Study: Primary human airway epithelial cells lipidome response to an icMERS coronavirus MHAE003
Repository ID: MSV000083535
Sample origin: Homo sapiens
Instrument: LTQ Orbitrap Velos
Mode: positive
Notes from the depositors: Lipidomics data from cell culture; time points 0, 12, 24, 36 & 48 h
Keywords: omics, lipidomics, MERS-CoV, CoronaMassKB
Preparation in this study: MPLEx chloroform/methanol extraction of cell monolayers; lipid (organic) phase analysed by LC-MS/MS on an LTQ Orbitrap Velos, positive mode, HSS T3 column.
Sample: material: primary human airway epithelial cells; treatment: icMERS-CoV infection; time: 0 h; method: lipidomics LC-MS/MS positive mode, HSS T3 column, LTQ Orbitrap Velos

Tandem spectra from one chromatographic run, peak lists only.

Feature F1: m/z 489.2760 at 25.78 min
{"masses": [359.2372, 415.3233, 433.3256, 433.9640, 471.4193],
 "heights": [7, 13, 100, 6, 25]}

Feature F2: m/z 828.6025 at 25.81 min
{"masses": [171.1641, 215.2157, 227.2068, 227.9113, 271.2722, 303.2817, 359.3786, 643.7727, 716.7316, 741.6522, 810.8322, 811.7587],
 "heights": [19, 2, 100, 9, 5, 4, 5, 3, 7, 3, 7, 16]}

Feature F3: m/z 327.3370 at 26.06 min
{"masses": [124.1441, 133.0865, 173.2026, 217.2527, 221.2524, 227.2647, 235.2887, 243.2184, 244.0757, 249.3022, 251.1261, 286.2285, 291.2454, 309.3762],
 "heights": [2, 6, 4, 2, 3, 2, 3, 84, 4, 4, 17, 3, 3, 100]}

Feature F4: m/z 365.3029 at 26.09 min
{"masses": [97.0918, 109.1226, 123.1452, 137.1669, 149.1970, 151.1774, 165.1526, 207.2211, 243.2244, 295.3511, 305.3442, 346.3922, 347.4128, 348.4036],
 "heights": [17, 6, 10, 4, 3, 6, 5, 4, 9, 5, 5, 8, 100, 10]}

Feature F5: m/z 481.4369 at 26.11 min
{"masses": [229.1640, 397.4623, 407.4268, 421.4943, 423.4886, 424.5209, 425.4321, 435.4681, 436.4757, 445.5372, 448.5385, 449.6544, 463.5204, 464.4916],
 "heights": [6, 6, 10, 10, 12, 6, 35, 9, 6, 14, 6, 9, 100, 16]}

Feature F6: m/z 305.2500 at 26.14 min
{"masses": [123.1336, 135.1726, 149.1909, 151.1352, 165.0976, 175.2064, 176.0578, 177.9691, 189.2399, 191.1853, 204.0936, 249.0220, 263.3133, 288.2402],
 "heights": [3, 100, 37, 40, 54, 76, 4, 5, 9, 7, 5, 7, 3, 6]}

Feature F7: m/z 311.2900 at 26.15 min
{"masses": [111.1504, 113.1516, 121.1243, 133.1636, 135.1216, 151.1957, 169.1914, 183.2343, 191.2278, 219.2492, 227.2023, 239.2673, 241.2925, 255.1793],
 "heights": [19, 7, 9, 13, 8, 49, 20, 13, 100, 20, 10, 8, 7, 87]}

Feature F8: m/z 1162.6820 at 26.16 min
{"masses": [106.9078, 128.0110, 157.8506, 199.1685, 200.1720, 227.2007, 228.2032, 339.4141, 453.4138, 667.1674, 890.9338, 1069.6437, 1101.6462, 1160.0071],
 "heights": [26, 19, 20, 81, 27, 100, 45, 19, 20, 20, 19, 22, 21, 24]}

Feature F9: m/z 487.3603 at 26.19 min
{"masses": [347.3604, 360.3704, 361.3578, 375.3783, 426.5119, 427.4767, 429.4889, 430.4036, 431.3944, 441.4565, 442.5039, 451.5254, 469.5506, 470.4853],
 "heights": [6, 74, 38, 6, 5, 10, 22, 6, 35, 13, 8, 12, 100, 15]}

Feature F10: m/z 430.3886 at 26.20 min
{"masses": [175.0282, 311.2945, 312.2976, 430.3846],
 "heights": [2, 37, 100, 3]}

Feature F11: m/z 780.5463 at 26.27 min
{"masses": [171.1865, 171.8169, 227.2843, 227.9078, 431.4768, 487.5816, 597.7972, 667.8326, 721.7344, 722.8145, 762.8346, 763.7611],
 "heights": [34, 4, 100, 13, 4, 5, 3, 4, 15, 2, 14, 51]}

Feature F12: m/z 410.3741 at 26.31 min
{"masses": [98.1329, 123.1159, 135.1576, 137.1642, 149.1975, 150.1516, 155.2023, 195.2053, 196.2086, 232.2875, 287.3519, 354.4022, 380.6895, 393.4740],
 "heights": [7, 7, 8, 5, 16, 8, 5, 62, 44, 8, 32, 32, 5, 100]}
